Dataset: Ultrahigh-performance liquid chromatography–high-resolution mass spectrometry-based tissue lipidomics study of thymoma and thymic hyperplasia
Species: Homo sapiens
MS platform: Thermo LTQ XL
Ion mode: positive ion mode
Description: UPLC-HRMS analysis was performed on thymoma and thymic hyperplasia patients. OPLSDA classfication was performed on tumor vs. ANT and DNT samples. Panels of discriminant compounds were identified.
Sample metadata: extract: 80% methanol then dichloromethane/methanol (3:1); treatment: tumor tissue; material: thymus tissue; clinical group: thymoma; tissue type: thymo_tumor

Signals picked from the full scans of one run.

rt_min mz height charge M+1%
16.88 1004.861 1.5e4 1 80
16.91 100.202 5.2e4 - -
16.92 666.617 2.6e4 - -
16.92 1002.845 2.3e4 1 60
16.94 853.724 2.9e4 - -
16.96 103.205 9.3e4 - -
16.96 103.316 5.0e4 - -
16.96 952.809 1.6e4 - -
16.97 875.699 5.3e4 1 36
16.97 848.801 4.4e4 - -
16.97 857.756 2.2e4 - -
16.97 794.523 2.0e4 - -
16.97 900.616 1.9e4 3 161
16.99 901.836 7.8e4 - -
16.99 196.744 5.1e4 - -
16.99 225.203 3.9e4 - -
16.99 901.899 3.3e4 - -
16.99 198.631 3.0e4 - -
16.99 901.684 2.4e4 - -
16.99 903.843 2.1e4 - -
16.99 218.824 1.9e4 - -
16.99 874.459 1.9e4 - -
16.99 221.915 1.7e4 - -
16.99 901.034 1.7e4 - -
16.99 883.767 1.6e4 - -
17.00 878.793 9.1e4 - -
17.00 218.699 5.8e4 2 17
17.00 196.741 5.5e4 - -
17.00 273.493 3.9e4 - -
17.00 877.818 3.9e4 - -
17.00 198.635 3.6e4 - -
17.00 218.950 3.0e4 - -
17.00 922.730 2.9e4 - -
17.00 875.637 2.5e4 - -
17.00 875.612 2.4e4 - -
17.00 225.453 2.2e4 - -
17.00 874.540 2.1e4 2 68
17.00 618.055 2.0e4 - -
17.00 198.638 1.8e4 - -
17.00 874.445 1.7e4 - -
17.00 958.877 1.6e4 1 95
17.00 212.195 1.5e4 - -
17.01 100.425 1.2e5 - -
17.01 901.756 8.2e4 1 49
17.01 895.712 6.0e4 1 66
17.01 931.838 5.0e4 - -
17.01 849.809 2.9e4 - -
17.01 429.203 2.5e4 - -
17.01 198.643 2.2e4 - -
17.01 875.945 1.7e4 - -
17.01 965.702 1.7e4 - -
17.01 941.827 1.7e4 1 61
17.03 283.741 3.9e4 - -
17.03 900.933 3.2e4 - -
17.03 875.917 3.0e4 - -
17.03 875.960 1.8e4 - -
17.04 879.738 1.2e5 1 56
17.04 905.752 8.6e4 1 60
17.04 900.849 8.2e4 - -
17.04 900.746 4.6e4 1 64
17.04 921.726 4.0e4 - -
17.04 900.721 3.6e4 - -
17.04 198.630 2.2e4 - -
17.04 875.022 2.1e4 - -
17.04 854.727 2.1e4 - -
17.06 841.847 1.1e5 1 68
17.06 815.831 3.7e4 1 63
17.06 957.865 1.8e4 - -
17.07 502.291 2.6e4 - -
17.09 102.981 9.6e4 - -
17.09 103.093 5.6e4 - -
17.10 174.160 1.3e5 - -
17.10 980.860 6.6e4 1 70
17.10 931.768 2.0e4 1 65
17.10 815.814 1.5e4 - -
17.12 105.872 2.9e4 - -
17.13 914.814 1.2e5 1 50
17.13 978.845 6.8e4 1 56
17.13 942.844 2.5e4 1 64
17.15 324.216 5.2e4 - -
17.15 436.340 3.4e4 - -
17.15 814.810 1.8e4 - -
17.18 882.788 1.8e4 1 45
17.18 854.806 1.6e4 - -
17.18 908.800 1.5e4 1 68
17.21 526.291 1.4e5 1 22
17.21 748.525 2.6e4 1 44
17.23 544.338 3.8e4 1 38
17.24 1152.925 5.7e4 1 78
17.24 876.729 4.6e4 1 73
17.24 876.861 3.7e4 - -
17.24 902.917 2.5e4 1 61
17.24 877.900 2.0e4 - -
17.24 198.630 1.7e4 - -
17.26 877.841 7.9e4 1 33
17.26 103.316 4.7e4 - -
17.26 877.867 3.5e4 1 35
17.26 877.722 3.4e4 1 39
17.26 273.493 2.5e4 - -
17.26 877.046 1.6e4 - -
